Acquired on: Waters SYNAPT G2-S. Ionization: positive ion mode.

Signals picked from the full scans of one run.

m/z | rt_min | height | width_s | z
713.9740 | 0.41 | 2.5e3 | 5 | -
679.4089 | 0.41 | 2.4e3 | 11 | -
663.4517 | 0.43 | 3.0e4 | 12 | 1
397.3816 | 0.43 | 1.7e4 | 9 | 1
395.3664 | 0.43 | 6.1e3 | 8 | -
422.1438 | 0.43 | 4.1e3 | 15 | -
357.1463 | 0.43 | 3.6e3 | 13 | -
647.4573 | 0.43 | 2.4e3 | 13 | -
436.1597 | 0.43 | 2.3e3 | 13 | -
394.1128 | 0.43 | 1.9e3 | 8 | -
685.4330 | 0.45 | 8.3e3 | 12 | 1
420.1865 | 0.45 | 6.9e3 | 16 | 1
408.1280 | 0.45 | 4.4e3 | 13 | -
537.3928 | 0.47 | 8.5e3 | 18 | 1
463.1702 | 0.47 | 3.0e3 | 13 | -
407.1310 | 0.47 | 1.9e3 | 10 | -
385.1766 | 0.47 | 1.9e3 | 18 | -
421.1467 | 0.47 | 1.7e3 | 10 | -
639.4939 | 0.47 | 1.3e3 | 5 | -
431.2203 | 0.47 | 1.2e3 | 9 | -
575.5011 | 0.47 | 1.0e3 | 10 | -
371.1617 | 0.48 | 3.6e3 | 14 | -
448.1569 | 0.48 | 1.2e3 | 9 | -
352.1310 | 0.48 | 8.5e2 | 6 | -
152.1180 | 0.52 | 2.6e3 | 17 | -
167.1290 | 0.52 | 1.7e3 | 14 | -
164.1179 | 0.52 | 1.2e3 | 14 | -
156.0768 | 0.52 | 1.2e3 | 9 | -
220.1552 | 0.52 | 1.0e3 | 13 | -
412.1883 | 0.52 | 8.7e2 | 10 | -
380.1646 | 0.52 | 7.5e2 | 14 | -
467.1799 | 0.54 | 1.1e3 | 8 | -
435.1620 | 0.54 | 1.0e3 | 9 | -
340.3536 | 0.54 | 7.7e2 | 6 | -
94.0653 | 0.54 | 7.1e2 | 21 | -
201.8862 | 0.54 | 4.8e2 | 4 | -
648.4612 | 0.55 | 9.0e2 | 15 | -
401.1501 | 0.55 | 7.9e2 | 7 | -
164.0932 | 0.55 | 5.0e2 | 11 | -
602.5208 | 0.55 | 4.6e2 | 7 | -
503.1475 | 0.55 | 4.5e2 | 4 | -
195.1599 | 0.57 | 7.4e2 | 7 | -
439.1937 | 0.57 | 6.8e2 | 7 | -
657.4841 | 0.57 | 5.4e2 | 14 | -
154.9898 | 0.57 | 3.6e2 | 8 | -
123.0667 | 0.59 | 8.1e2 | 9 | -
599.5031 | 0.59 | 7.5e2 | 5 | -
478.1910 | 0.59 | 5.7e2 | 9 | -
570.4200 | 0.59 | 5.0e2 | 16 | -
123.0752 | 0.59 | 4.9e2 | 14 | -
166.1337 | 0.60 | 1.3e3 | 13 | -
204.1238 | 0.60 | 7.4e2 | 11 | -
156.1492 | 0.60 | 6.6e2 | 12 | -
169.1079 | 0.60 | 6.1e2 | 9 | -
180.1496 | 0.60 | 5.6e2 | 6 | -
580.5349 | 0.60 | 4.3e2 | 7 | -
139.1230 | 0.62 | 1.2e3 | 14 | -
659.4986 | 0.62 | 8.3e2 | 11 | -
467.1888 | 0.62 | 7.1e2 | 9 | -
110.0830 | 0.62 | 6.6e2 | 9 | -
439.1534 | 0.62 | 5.9e2 | 10 | -
549.4860 | 0.62 | 5.5e2 | 20 | -
138.0661 | 0.62 | 5.4e2 | 10 | -
109.9693 | 0.62 | 5.4e2 | 14 | -
122.9869 | 0.62 | 4.3e2 | 7 | -
124.9651 | 0.64 | 5.9e2 | 12 | -
99.0919 | 0.64 | 5.3e2 | 10 | -
223.1677 | 0.64 | 4.9e2 | 8 | -
218.1027 | 0.64 | 4.7e2 | 14 | -
113.0900 | 0.64 | 4.0e2 | 9 | -
187.0967 | 0.64 | 4.0e2 | 12 | -
201.0468 | 0.67 | 6.9e2 | 12 | -
239.9566 | 0.67 | 3.7e2 | 11 | -
118.0653 | 0.69 | 5.0e2 | 12 | -
198.9399 | 0.69 | 4.1e2 | 10 | -
638.4657 | 0.69 | 3.8e2 | 10 | -
476.1650 | 0.69 | 3.6e2 | 8 | -
201.8866 | 0.71 | 6.0e2 | 9 | -
218.1535 | 0.71 | 5.3e2 | 12 | -
577.5169 | 0.71 | 4.9e2 | 12 | -
233.0801 | 0.71 | 4.0e2 | 13 | -
845.6991 | 0.71 | 3.3e2 | 8 | -
368.4254 | 0.71 | 3.3e2 | 12 | -
119.0888 | 0.72 | 6.3e2 | 7 | -
752.5869 | 0.72 | 4.7e2 | 8 | -
207.9847 | 0.72 | 4.0e2 | 18 | -
164.1274 | 0.74 | 4.1e2 | 14 | -
429.0871 | 0.74 | 3.4e2 | 10 | -
175.1475 | 0.74 | 3.3e2 | 10 | -
460.1938 | 0.76 | 2.8e2 | 6 | -
240.8851 | 0.78 | 5.2e2 | 10 | -
225.1119 | 0.78 | 4.4e2 | 7 | -
250.1167 | 0.78 | 4.2e2 | 6 | -
551.6304 | 0.78 | 3.6e2 | 6 | -
293.2100 | 0.79 | 4.1e2 | 9 | -
237.1835 | 0.79 | 3.7e2 | 8 | -
273.1654 | 0.79 | 3.7e2 | 14 | -
580.5365 | 0.85 | 4.5e2 | 7 | -
180.1104 | 0.85 | 4.3e2 | 8 | -
272.8774 | 0.86 | 5.5e2 | 10 | -
